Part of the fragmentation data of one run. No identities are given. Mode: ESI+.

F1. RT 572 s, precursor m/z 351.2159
351.2137 = 100; 349.1940 = 22; 149.0937 = 12; 112.0811 = 11; 231.0803 = 10; 289.1669 = 9; 221.1471 = 8; 167.0330 = 8; 293.1374 = 8; 173.0583 = 7

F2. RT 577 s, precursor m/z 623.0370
623.0318 = 100; 540.0063 = 100; 477.9894 = 39; 558.0180 = 35; 475.9938 = 25; 393.9711 = 22; 455.9870 = 19; 331.9528 = 14; 541.0084 = 14; 413.9740 = 13

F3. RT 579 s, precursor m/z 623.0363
623.0320 = 100; 540.0053 = 90; 477.9888 = 39; 558.0161 = 31; 393.9712 = 26; 475.9921 = 22; 413.9784 = 17; 455.9880 = 16; 331.9518 = 12; 415.9706 = 12

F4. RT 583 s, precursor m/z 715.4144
267.0665 = 100; 245.0462 = 91; 367.1555 = 88; 385.1681 = 87; 349.1471 = 66; 227.0344 = 63; 285.0783 = 41; 384.1652 = 37; 387.1674 = 32; 368.1595 = 26

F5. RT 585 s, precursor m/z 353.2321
351.2119 = 100; 101.0419 = 8; 103.1251 = 7; 167.1063 = 7; 198.1314 = 6; 265.1424 = 6; 273.1016 = 6; 159.0659 = 6; 213.0733 = 6; 310.0915 = 6

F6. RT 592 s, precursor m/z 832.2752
208.9579 = 100; 210.9536 = 94; 131.0469 = 26; 445.2407 = 25; 232.1319 = 19; 304.9984 = 18; 459.1155 = 18; 186.1249 = 16; 329.1444 = 15; 815.2422 = 15

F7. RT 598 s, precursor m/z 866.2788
866.2695 = 100; 755.1823 = 18; 753.1860 = 16; 754.1851 = 9; 210.9564 = 6; 756.1782 = 6; 736.1597 = 5; 738.1584 = 5; 844.2888 = 4; 623.1237 = 3

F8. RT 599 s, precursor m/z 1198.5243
868.2679 = 100; 866.2692 = 95; 867.2692 = 54; 869.2716 = 44; 870.2746 = 14

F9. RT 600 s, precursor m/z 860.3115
210.9562 = 100; 208.9583 = 97; 473.2714 = 53; 343.1613 = 33; 228.1329 = 32; 246.1438 = 30; 304.9967 = 28; 131.0480 = 27; 342.1763 = 24; 303.0010 = 22

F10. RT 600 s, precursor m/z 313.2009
313.1967 = 100; 271.1495 = 18; 223.0585 = 7; 225.0415 = 6; 208.0298 = 5; 299.0579 = 5; 135.1138 = 5; 272.1567 = 5; 141.1268 = 5; 156.0799 = 4

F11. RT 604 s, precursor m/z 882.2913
882.2847 = 100; 880.2879 = 80; 769.2012 = 21; 767.1995 = 16; 770.1990 = 8; 768.2076 = 7; 750.1707 = 5; 752.1774 = 5; 751.1727 = 4; 655.1565 = 4

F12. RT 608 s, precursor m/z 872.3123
131.0474 = 100; 331.0163 = 98; 329.0160 = 92; 234.9743 = 89; 250.0980 = 83; 236.9715 = 81; 459.2547 = 68; 246.1427 = 61; 328.1602 = 43; 214.1176 = 38

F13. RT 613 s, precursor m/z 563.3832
525.2579 = 100; 293.1880 = 98; 429.3227 = 79; 124.0424 = 65; 510.2561 = 62; 179.0818 = 60; 237.2230 = 59; 156.1750 = 58; 412.3020 = 56; 542.4006 = 55

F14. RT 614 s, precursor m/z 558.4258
279.0922 = 100; 541.2920 = 23; 280.0947 = 15; 301.0736 = 11; 117.0876 = 11; 523.2817 = 11; 317.1165 = 11; 293.1858 = 10; 505.2735 = 10; 423.2597 = 10

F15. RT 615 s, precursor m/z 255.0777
181.0770 = 100; 209.0699 = 80; 227.0820 = 74; 210.0734 = 24; 182.0808 = 20; 210.1097 = 15; 169.0955 = 11; 167.0590 = 7; 181.1307 = 7; 182.9258 = 7

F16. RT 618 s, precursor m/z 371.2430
371.2389 = 100; 329.1927 = 11; 170.0569 = 3; 369.2982 = 1; 330.2000 = 1; 95.0834 = 1; 233.1834 = 1; 167.0408 = 1; 273.1691 = 1; 160.0275 = 1

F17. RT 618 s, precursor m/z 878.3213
208.9590 = 100; 210.9576 = 83; 473.2700 = 66; 246.1439 = 45; 303.0017 = 36; 131.0471 = 31; 228.1350 = 30; 343.1602 = 30; 404.0468 = 23; 406.0486 = 21

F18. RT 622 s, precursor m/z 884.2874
884.2824 = 100; 773.1937 = 37; 771.1953 = 28; 772.1996 = 16; 684.1730 = 15; 642.1401 = 10; 697.0602 = 10; 136.0616 = 10; 659.1597 = 10; 754.1698 = 9

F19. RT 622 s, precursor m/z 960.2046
960.1927 = 100; 958.1935 = 58; 847.1105 = 16; 845.1150 = 10; 848.1080 = 7; 437.1901 = 7; 830.0922 = 7; 849.1155 = 6; 850.1128 = 6; 846.1302 = 6

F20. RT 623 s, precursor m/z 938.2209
288.8666 = 100; 473.2718 = 67; 286.8693 = 59; 290.8644 = 45; 228.1340 = 42; 343.1623 = 39; 246.1426 = 36; 342.1760 = 31; 360.1877 = 26; 551.0351 = 25

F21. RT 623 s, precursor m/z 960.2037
960.2014 = 100; 958.2009 = 51; 847.1042 = 27; 845.1075 = 16; 849.0793 = 10; 850.1213 = 8; 450.1899 = 7; 848.1353 = 7; 437.1970 = 7; 733.0826 = 6

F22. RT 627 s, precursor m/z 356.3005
324.3227 = 100; 338.3422 = 19; 325.3315 = 15; 354.3107 = 10; 176.1049 = 10; 339.3420 = 9; 133.0627 = 8; 143.0884 = 8; 115.0570 = 8; 119.0474 = 7

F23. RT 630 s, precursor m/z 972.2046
972.1975 = 100; 970.1890 = 42; 857.1202 = 14; 859.1105 = 10; 861.1201 = 8; 858.1143 = 7; 892.3153 = 6; 843.0770 = 5; 844.0983 = 5; 860.1133 = 5

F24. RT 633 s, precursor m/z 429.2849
429.2822 = 100; 135.0791 = 12; 387.2350 = 11; 119.0834 = 11; 107.0827 = 4; 171.0137 = 3; 311.2963 = 3; 388.2419 = 3; 387.1893 = 2; 152.9973 = 2

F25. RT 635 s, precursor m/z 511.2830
138.0535 = 100; 394.2375 = 95; 338.2102 = 69; 320.1986 = 67; 412.2452 = 44; 139.0575 = 40; 293.1830 = 26; 475.2569 = 25; 321.2002 = 25; 121.1021 = 22

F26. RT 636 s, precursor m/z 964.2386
408.9225 = 100; 473.2698 = 95; 328.0078 = 70; 246.1420 = 59; 343.1635 = 52; 330.0066 = 51; 314.8840 = 51; 131.0478 = 47; 410.9217 = 43; 228.1346 = 40

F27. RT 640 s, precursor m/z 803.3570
332.1224 = 100; 159.0913 = 56; 288.1340 = 52; 188.0684 = 41; 304.1288 = 35; 500.1927 = 34; 474.2160 = 27; 205.0966 = 26; 573.2841 = 26; 286.1537 = 25

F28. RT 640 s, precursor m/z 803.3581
332.1239 = 100; 159.0904 = 67; 288.1334 = 45; 188.0684 = 39; 304.1293 = 36; 258.1595 = 28; 231.0759 = 26; 205.0950 = 25; 474.2139 = 23; 573.2738 = 22

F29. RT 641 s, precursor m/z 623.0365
623.0331 = 100; 540.0067 = 86; 477.9878 = 29; 558.0177 = 29; 393.9698 = 20; 475.9962 = 19; 455.9857 = 17; 331.9539 = 15; 415.9740 = 13; 413.9722 = 11

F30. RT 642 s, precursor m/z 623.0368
540.0062 = 100; 623.0312 = 93; 477.9880 = 37; 558.0163 = 34; 393.9691 = 27; 413.9742 = 20; 455.9888 = 19; 475.9949 = 19; 541.0093 = 14; 331.9563 = 13

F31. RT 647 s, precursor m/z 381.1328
381.1325 = 100; 291.1670 = 14; 336.2249 = 11; 225.1633 = 10; 363.2056 = 8; 279.1888 = 7; 206.0720 = 5; 206.1205 = 5; 194.1463 = 5; 351.3290 = 5

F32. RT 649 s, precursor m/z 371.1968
368.4268 = 100; 369.4299 = 86; 335.2202 = 14; 200.2373 = 9; 201.2363 = 8; 299.0540 = 5; 144.0435 = 4

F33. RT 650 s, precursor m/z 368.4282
368.4235 = 100; 200.2342 = 11; 277.2090 = 1; 201.2415 = 1; 335.2129 = 1; 365.3017 = 1; 110.1100 = 1; 119.0878 = 1; 185.2035 = 1; 303.0109 = 1

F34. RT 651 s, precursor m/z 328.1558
272.0918 = 100; 300.1207 = 31; 328.1521 = 19; 273.0932 = 17; 185.0713 = 12; 167.0578 = 8; 213.0601 = 6; 171.0464 = 6; 301.1331 = 6; 208.0708 = 5

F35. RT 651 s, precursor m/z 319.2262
292.1072 = 100; 293.1097 = 11; 261.1862 = 10; 248.1202 = 4

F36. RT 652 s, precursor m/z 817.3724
332.1230 = 100; 205.0943 = 74; 188.0694 = 71; 272.1746 = 58; 159.0896 = 57; 304.1262 = 39; 288.1350 = 38; 587.2881 = 30; 231.0734 = 26; 314.1104 = 26

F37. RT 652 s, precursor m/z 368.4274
368.4235 = 100; 200.2363 = 12; 221.0946 = 4; 169.0139 = 3; 255.0894 = 3; 153.0167 = 3; 201.2413 = 3; 306.1841 = 2; 198.1972 = 2; 264.1867 = 2

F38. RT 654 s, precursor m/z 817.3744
332.1217 = 100; 159.0905 = 66; 205.0953 = 48; 188.0706 = 38; 231.0753 = 35; 304.1276 = 27; 500.1848 = 26; 474.2061 = 23; 272.1743 = 22; 587.2941 = 22

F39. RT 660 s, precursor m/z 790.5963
175.1315 = 100; 117.0910 = 58; 233.1726 = 48; 790.5880 = 39; 291.2130 = 27; 97.0646 = 19; 475.2503 = 18; 115.0748 = 16; 173.0833 = 15; 309.2245 = 12

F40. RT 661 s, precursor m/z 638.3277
620.3113 = 100; 227.0811 = 82; 170.0585 = 78; 621.3125 = 33; 265.0973 = 24; 638.3262 = 20; 602.3004 = 16; 228.0849 = 12; 171.0633 = 9; 622.3188 = 9

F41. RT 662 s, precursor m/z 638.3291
227.0802 = 100; 620.3100 = 93; 170.0587 = 73; 621.3154 = 34; 265.0964 = 32; 638.3275 = 25; 228.0853 = 21; 602.2949 = 14; 485.2381 = 14; 622.3182 = 11

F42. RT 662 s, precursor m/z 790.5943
117.0892 = 100; 175.1298 = 75; 790.6039 = 42; 233.1757 = 24; 291.2181 = 22; 99.0788 = 22; 773.5645 = 19; 313.1738 = 18; 234.1738 = 16; 292.2302 = 15

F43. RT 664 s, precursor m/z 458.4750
458.4722 = 100; 366.4080 = 80; 212.2358 = 75; 367.4113 = 20; 213.2380 = 14; 198.2244 = 6; 368.4193 = 4

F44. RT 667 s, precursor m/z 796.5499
796.5422 = 100; 277.2131 = 72; 133.0858 = 66; 177.1106 = 47; 233.1890 = 42; 793.5264 = 32; 147.0775 = 19; 794.5381 = 16; 260.2083 = 16; 278.2143 = 15

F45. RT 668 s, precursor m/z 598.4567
157.1205 = 100; 115.0728 = 69; 99.0800 = 33; 215.1623 = 25; 226.0867 = 22; 596.3318 = 14; 117.0887 = 13; 319.2173 = 11; 313.1769 = 11; 315.1796 = 10

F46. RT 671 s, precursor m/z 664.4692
277.2129 = 100; 233.1877 = 79; 133.0848 = 44; 177.1120 = 33; 121.0627 = 24; 165.0917 = 23; 664.4678 = 21; 647.4325 = 20; 193.1201 = 18; 149.0933 = 18

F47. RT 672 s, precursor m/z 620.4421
540.0050 = 100; 477.9891 = 30; 558.0192 = 28; 249.1013 = 20; 393.9717 = 17; 455.9832 = 17; 475.9936 = 17; 277.2161 = 14; 413.9731 = 11; 604.3155 = 11

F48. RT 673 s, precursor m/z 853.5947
853.5870 = 100; 277.2177 = 1; 555.2418 = 1; 507.2447 = 1; 851.5786 = 1; 117.0942 = 1; 357.0713 = 1; 837.5682 = 1; 356.0676 = 1; 175.1321 = 1

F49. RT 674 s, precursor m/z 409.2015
409.1963 = 100; 225.0441 = 24; 207.0280 = 19; 224.0644 = 17; 226.0436 = 17; 171.0127 = 12; 301.0542 = 12; 223.0610 = 12; 152.9994 = 11; 227.0415 = 10

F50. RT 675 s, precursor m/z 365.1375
365.1358 = 100; 243.0953 = 11; 244.1047 = 8; 99.1157 = 7; 105.0311 = 7; 363.2930 = 7; 224.0914 = 7; 127.0385 = 7; 166.0853 = 7; 198.0886 = 7

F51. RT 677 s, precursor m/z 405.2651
405.2618 = 100; 171.0138 = 10; 403.2863 = 9; 207.0356 = 8; 225.0366 = 8; 137.0074 = 7; 99.0313 = 7; 226.0440 = 6; 321.2047 = 6; 371.2549 = 6

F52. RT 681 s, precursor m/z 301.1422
110.0649 = 100; 111.0413 = 89; 107.0874 = 86; 219.0869 = 80; 109.0982 = 77; 145.0559 = 77; 193.1178 = 76; 108.0471 = 72; 145.0808 = 71; 284.2818 = 71

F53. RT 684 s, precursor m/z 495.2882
275.1016 = 100; 477.2748 = 83; 183.0770 = 74; 140.0691 = 70; 293.1079 = 62; 213.1611 = 55; 321.1830 = 53; 293.1844 = 51; 253.1906 = 46; 478.2819 = 45

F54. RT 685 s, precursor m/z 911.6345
911.6301 = 100; 909.6054 = 3; 517.2620 = 3; 117.0887 = 2; 909.7283 = 2; 175.1311 = 2; 909.4343 = 2; 499.2692 = 1; 410.0353 = 1; 233.1693 = 1

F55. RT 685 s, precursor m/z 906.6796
117.0907 = 100; 903.5630 = 98; 175.1313 = 77; 233.1733 = 74; 906.6777 = 55; 904.5686 = 48; 517.2646 = 38; 115.0757 = 24; 499.2615 = 16; 518.2570 = 15

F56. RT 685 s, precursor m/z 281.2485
149.0218 = 100; 114.9594 = 26; 150.0229 = 24; 95.0854 = 15; 167.0607 = 12; 121.0265 = 9; 171.0246 = 8; 266.1134 = 8; 119.0836 = 6; 105.0648 = 6

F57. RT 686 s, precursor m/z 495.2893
275.1032 = 100; 183.0758 = 85; 477.2742 = 54; 166.0478 = 42; 293.1081 = 37; 279.1690 = 31; 459.2624 = 30; 251.1761 = 27; 184.0593 = 26; 123.0418 = 26

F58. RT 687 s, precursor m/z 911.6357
911.6307 = 100; 909.6119 = 14; 909.7504 = 4; 908.5937 = 4; 908.7189 = 4; 335.2122 = 3; 895.5251 = 3; 495.2899 = 3; 909.6975 = 3; 834.5602 = 3

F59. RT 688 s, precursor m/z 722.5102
719.4905 = 100; 720.4960 = 68; 291.2302 = 43; 247.2050 = 34; 722.5041 = 33; 133.0862 = 28; 177.1094 = 16; 209.1150 = 14; 165.0867 = 13; 292.2303 = 13

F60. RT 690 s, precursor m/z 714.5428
157.1216 = 100; 215.1627 = 39; 115.0723 = 25; 714.5361 = 18; 117.0883 = 13; 425.2193 = 11; 99.0808 = 11; 441.2577 = 10; 273.2097 = 9; 175.1325 = 9

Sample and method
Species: Pseudoalteromonas sp. with Staphylococcus aureus
Acquired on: maXis
Sample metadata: strain: CO348; treatment: co-culture with Staphylococcus aureus; medium: M1 agar; extract: ethyl acetate
Data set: Pseudoalteromonas sp. genome mining.
Repository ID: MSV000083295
